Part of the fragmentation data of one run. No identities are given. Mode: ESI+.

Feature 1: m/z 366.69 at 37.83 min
strong (>30%): 349.41 331.39
medium (5-30%): 350.39 332.40 296.35 268.36 282.41 349.67 254.38
weak (<5%): 226.40 163.44 275.44 237.37 177.46 212.35 233.37 191.41

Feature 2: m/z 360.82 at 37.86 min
strong (>30%): 341.41 335.26 274.14 333.13 292.25 315.13 219.32 342.57 263.32 224.34 291.01 343.88 318.13 247.13 322.26 228.26 343.08 338.88 323.25
medium (5-30%): 165.50 279.00 313.38 226.12
weak (<5%): 259.12 264.00

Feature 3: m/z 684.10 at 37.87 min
strong (>30%): 615.58 616.48
medium (5-30%): 617.48 615.84
weak (<5%): 616.79

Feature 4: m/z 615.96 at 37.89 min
strong (>30%): 359.29
medium (5-30%): 360.32 303.33 313.44 337.31 335.32 336.27
weak (<5%): 338.31 314.25 467.27 304.30

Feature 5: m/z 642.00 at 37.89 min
strong (>30%): 359.30 361.34 303.29
medium (5-30%): 337.31 339.37 362.34 304.28 360.33 338.31 473.03
weak (<5%): 340.26 335.51 583.38 640.26

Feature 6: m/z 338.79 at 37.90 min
strong (>30%): 321.37 303.36
medium (5-30%): 304.34 322.36 303.67 149.49
weak (<5%): 135.62 212.40 177.40 233.40 163.42 191.37 254.35 240.42 282.46 205.36 226.41 193.36 247.37 268.34

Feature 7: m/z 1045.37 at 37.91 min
strong (>30%): 463.30 800.59 391.33 693.48 707.49 594.39 814.59 931.72 801.61 815.59 945.71
medium (5-30%): 728.56 481.33 742.62 1026.78 972.85 708.46 802.65 464.28 1016.73 973.86 392.31 932.69 818.64 816.60 901.78 946.75 729.61

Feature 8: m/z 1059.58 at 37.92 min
strong (>30%): 707.49 814.62 463.31 594.37 815.61 391.33 945.74 742.55
medium (5-30%): 481.33 946.73 464.27 708.56 1040.79 671.53 743.54 986.80 832.63 595.40 1030.79 618.43 987.84 816.52 716.45 927.69 915.77 717.57 365.36 392.31

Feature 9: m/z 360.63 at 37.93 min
strong (>30%): 342.38 232.12 168.25 262.12 263.13 255.38 314.26
medium (5-30%): 247.88 238.12 313.25 164.25 303.38 260.50 261.00 195.45 332.38 191.25
weak (<5%): 159.62

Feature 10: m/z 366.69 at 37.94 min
strong (>30%): 349.38 331.44
medium (5-30%): 350.36 332.43 296.41 282.44 149.46
weak (<5%): 254.35 240.40 310.36 247.35 163.48 275.36 268.37

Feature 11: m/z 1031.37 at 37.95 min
strong (>30%): 800.54 693.48 463.27 786.54 594.37 931.68 801.58 449.31 391.35 580.42 958.81 932.76
medium (5-30%): 679.47 377.27 728.63 707.49 481.32 464.28 694.53 917.73 702.56 787.48 959.85 392.26 818.63 1012.83 1002.76 581.40

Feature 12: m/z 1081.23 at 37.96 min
strong (>30%): 1062.80 1063.73 1044.79 738.61 711.49
medium (5-30%): 698.60 1045.85 712.51 1064.77 729.52 739.58 1063.11 1046.83 699.59 498.35 720.56 730.46 721.52 822.58 481.26
weak (<5%): 982.81 949.79 916.77 983.80 485.31 740.56 1065.71 818.59

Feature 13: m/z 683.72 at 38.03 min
strong (>30%): 615.58 616.46
medium (5-30%): 615.88 617.48 616.71

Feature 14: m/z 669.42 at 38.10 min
strong (>30%): 632.53 631.61 661.76
medium (5-30%): 650.72 385.38 611.47 523.38 360.25 612.95 583.88 468.76 667.51 632.81 313.25 542.26 311.26 583.26 630.63 383.63 633.56 508.36 554.39 604.38 591.68 418.38 449.26 623.10 578.43

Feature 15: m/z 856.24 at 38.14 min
strong (>30%): 599.56 853.74 600.53
medium (5-30%): 573.56 601.52 641.59 642.58 687.41 615.54 577.59 616.56 854.68 574.58 551.46 789.86 832.63 839.81 578.60 571.48 837.98
weak (<5%): 795.77 825.69 263.20 602.50 807.76 579.50 843.67 831.26

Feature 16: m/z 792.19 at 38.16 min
strong (>30%): 791.82 535.36 733.76 511.32
medium (5-30%): 734.73 615.54 616.50 537.48 735.72 536.33 538.46 775.81 512.42 491.31 379.34 773.80 774.73
weak (<5%): 509.37 481.35 770.51 735.06 579.52 746.38 718.66 658.67 723.59 539.50 536.54

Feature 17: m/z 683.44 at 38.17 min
strong (>30%): 615.58 616.46
medium (5-30%): 615.91 616.69

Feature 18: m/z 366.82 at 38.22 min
strong (>30%): 349.40 331.42
medium (5-30%): 350.40 332.39 268.35 296.38
weak (<5%): 149.47 254.35 163.45 282.41 135.54 261.32 219.36 212.38 177.40

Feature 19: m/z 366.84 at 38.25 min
strong (>30%): 349.40 331.41
medium (5-30%): 332.40 350.42 282.41 296.37 310.40 268.43 240.34
weak (<5%): 349.76 261.35 149.53 254.34 198.39 247.45 135.55 348.42 275.35 163.38 226.36

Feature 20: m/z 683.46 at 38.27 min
strong (>30%): 615.57 616.47
medium (5-30%): 615.86
weak (<5%): 616.76

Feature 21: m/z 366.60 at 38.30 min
strong (>30%): 349.41 331.41
medium (5-30%): 332.42 350.39 240.38 282.36 149.46 310.41
weak (<5%): 296.35 163.53 254.37 268.33 275.45 135.54 247.40 226.46 198.35

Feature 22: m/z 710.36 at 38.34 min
strong (>30%): 641.63 642.57
medium (5-30%): 643.52

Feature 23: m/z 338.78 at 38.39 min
strong (>30%): 321.40 303.42
medium (5-30%): 304.39 322.36 268.42 247.42
weak (<5%): 226.40 177.43 135.50 240.42 219.41 191.36 163.52 205.38 254.39 251.38

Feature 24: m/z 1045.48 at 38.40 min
strong (>30%): 463.28 693.46 800.57 707.50 391.34 594.39 814.67 931.69 972.82 481.32 801.60 728.64
medium (5-30%): 742.56 694.47 595.35 973.82 464.25 815.66 392.35 1026.78 932.62 901.76 945.75 729.65 1016.78 946.69 708.49 657.61

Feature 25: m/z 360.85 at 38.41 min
strong (>30%): 293.13 227.13 312.77 289.26 249.01 343.16 345.33 266.12 303.26 313.13
medium (5-30%): 261.07 245.38 325.13 301.31 341.13 251.38 300.38 255.00 238.25 274.38 264.12 305.00 268.38 315.88 298.12 213.26 263.00 252.38

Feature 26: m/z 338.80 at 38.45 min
strong (>30%): 321.35 303.42
medium (5-30%): 304.40 322.36 233.36 163.48 149.49
weak (<5%): 205.31 177.43 240.33 268.41 247.44 135.47 212.39 219.36 282.40 254.37 184.40

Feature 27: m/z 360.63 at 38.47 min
strong (>30%): 140.13 259.05 263.17 341.43 227.37 343.21 318.01 313.26 236.13 314.13
medium (5-30%): 333.00 262.23 334.32 312.38 305.00 238.26 299.26 350.25 315.25 197.25 323.12 137.38 248.12 275.00 161.50 235.38 121.50 340.25

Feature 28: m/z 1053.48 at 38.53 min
strong (>30%): 1034.75 1035.74 1016.72
medium (5-30%): 724.57 684.47 1017.69 697.46 685.50 1036.73 725.58 683.48 710.47 715.44 711.55 686.48 1035.11 1018.70 706.62 481.31 670.52
weak (<5%): 701.43 1036.03 698.48 954.70 887.66 729.49 1033.98 1032.92

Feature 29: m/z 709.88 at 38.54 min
strong (>30%): 641.59 642.53
medium (5-30%): 641.85 643.53
weak (<5%): 642.78

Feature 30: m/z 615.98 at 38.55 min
strong (>30%): 359.29 360.31
medium (5-30%): 303.28 335.33 337.28 338.31 313.34 359.54 304.54 575.26
weak (<5%): 557.39 361.21 336.53 314.26 279.32 429.25

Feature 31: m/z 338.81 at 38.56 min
strong (>30%): 321.36 303.38
medium (5-30%): 304.38 322.37 163.43 282.38
weak (<5%): 149.43 247.39 268.33 240.39 254.40 233.43 226.31 305.43 205.40

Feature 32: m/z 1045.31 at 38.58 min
strong (>30%): 463.30 707.51 800.62 693.51 391.34 814.63 594.40 972.76 931.75 481.26 728.60
medium (5-30%): 742.62 945.71 801.55 815.66 464.32 932.73 1016.84 392.32 1017.81 708.49 818.51 694.56 946.72 901.84 973.79 1026.77 580.35

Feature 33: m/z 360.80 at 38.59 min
strong (>30%): 298.88 304.25 345.38 341.04 289.29 259.25 261.08 321.38 273.38 275.26 274.12 263.20 342.55 341.33
medium (5-30%): 326.25 294.25 260.12 247.00 332.25 285.25 313.25 319.38 209.01 277.38 314.00 163.62 283.25 297.25

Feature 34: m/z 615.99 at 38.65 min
strong (>30%): 359.31
medium (5-30%): 360.29 337.26 303.22 313.30 335.32 304.28
weak (<5%): 339.15

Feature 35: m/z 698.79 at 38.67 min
strong (>30%): 360.40 615.52
medium (5-30%): 361.36 631.48 641.53
weak (<5%): 529.23 681.00

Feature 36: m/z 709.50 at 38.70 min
strong (>30%): 641.59 642.50
medium (5-30%): 641.86
weak (<5%): 642.82

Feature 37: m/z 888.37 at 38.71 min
strong (>30%): 645.39
medium (5-30%): 646.40 631.38 876.97 647.39 659.39
weak (<5%): 615.52 876.55 871.92 405.22 869.93

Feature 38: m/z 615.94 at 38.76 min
strong (>30%): 359.28
medium (5-30%): 303.34 360.23 335.32 337.33 313.42 304.27 361.41
weak (<5%): 314.35 571.31 313.65

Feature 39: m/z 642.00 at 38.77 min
strong (>30%): 359.30 361.30 303.30 339.34
medium (5-30%): 360.26 488.38 362.31 337.33 551.88 378.76 616.88 304.37 339.64 340.35 305.26 597.51 473.14 338.26
weak (<5%): 570.38 595.26 311.26 571.13 623.63 617.51 495.38 598.33

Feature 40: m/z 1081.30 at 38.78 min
strong (>30%): 1062.81 1063.77 738.58 1044.80 711.50
medium (5-30%): 1045.81 1064.76 729.50 698.60 712.46 739.55 1063.08 915.75 1046.72 699.63 498.32 1064.04 822.52 485.26
weak (<5%): 730.48 720.55 982.85 916.76 365.36 983.88 740.55 481.27 713.49

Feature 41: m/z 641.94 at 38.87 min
strong (>30%): 359.27 303.23
medium (5-30%): 361.31 339.28 360.31 304.26 362.41 305.20 567.38 473.32 487.42 539.38 338.46 640.01
weak (<5%): 340.45 337.37 283.33 590.76 361.59 618.26 626.70 498.76 604.26

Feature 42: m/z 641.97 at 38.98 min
strong (>30%): 359.28 361.33 303.25
medium (5-30%): 640.46 360.27 473.26 339.40 362.30 337.31 639.61 305.28 618.88 377.13 624.51 470.51
weak (<5%): 283.37 359.63 467.38 524.38 340.31 481.38 304.33 206.76 633.38 601.73 537.63 361.63 526.01

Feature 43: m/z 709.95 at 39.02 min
strong (>30%): 641.58 642.53
medium (5-30%): 641.82 693.42 695.36 694.42
weak (<5%): 643.55 642.80

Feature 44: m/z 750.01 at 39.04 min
strong (>30%): 709.42
medium (5-30%): 641.58 710.42 413.29 642.56 709.67
weak (<5%): 465.37 733.76 615.56 580.32 731.75

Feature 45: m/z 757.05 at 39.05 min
strong (>30%): 615.58 671.61 754.72 698.65 643.48 719.49 747.52 603.52 739.48 738.67 714.49 299.16 585.59 678.48 710.61 711.65 730.50 734.96 709.46 545.53 737.77 747.01 419.37 744.38 746.39 720.16 429.32
medium (5-30%): 697.58

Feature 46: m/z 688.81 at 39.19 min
strong (>30%): 669.65 603.50 671.65 670.57 619.45 629.55 668.62 686.58 668.02 631.43 618.53 405.45 630.64
medium (5-30%): 604.45 601.38 523.26 654.88 645.48 272.28 605.51 487.33 545.41 608.31 643.49 543.74 573.53 632.49 391.44

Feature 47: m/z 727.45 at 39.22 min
strong (>30%): 641.57 388.40 642.56 360.34
medium (5-30%): 521.30 389.40 643.57 627.47 669.63 483.39 709.54 641.92 523.33 690.45 615.58 657.56 659.34 725.69 583.76 710.72 361.46
weak (<5%): 691.54 642.85 661.15 622.65 671.68 558.90 680.41

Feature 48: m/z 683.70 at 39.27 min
strong (>30%): 615.56 616.50
medium (5-30%): 615.82
weak (<5%): 617.49 616.76

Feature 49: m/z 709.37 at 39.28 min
strong (>30%): 641.58 642.55 693.41
medium (5-30%): 694.40 695.41 641.79 653.36
weak (<5%): 642.82 655.26 661.41 707.44

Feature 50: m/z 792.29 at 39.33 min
strong (>30%): 535.32 511.33 615.52 536.32
medium (5-30%): 733.77 512.32 616.53 491.38 734.73 537.43 535.55 617.54 709.43 467.33
weak (<5%): 484.38 735.72 379.42 507.31 473.30 657.52 773.59 538.50 792.10

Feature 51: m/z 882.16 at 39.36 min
strong (>30%): 813.62 814.60 599.57 625.55
medium (5-30%): 615.55 600.58 626.59 641.49 880.40 577.54 813.94 603.53 846.26 627.61 825.87
weak (<5%): 861.66 601.45 869.40 815.60 642.50 865.72 857.85 881.80 523.56 616.50 833.78 823.95 834.67

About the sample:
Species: Actinobacteria
Mass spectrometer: amaZon ETD
Preparation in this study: 1 L cultures in IPS-2 medium extracted with EtOAc or BuOH; 100 ug analysed by LC-MS/MS on amaZon ETD ion trap.
Strain: CNX657
Extract: butanol
Medium: IPS-2
Method: amaZon ETD ion trap
Title: actinomycete CNQ796, CNQ027, CNP993, CNP994, CNT335, CNX449, CNX657 extracts
Keywords: actinobacteria
Accession: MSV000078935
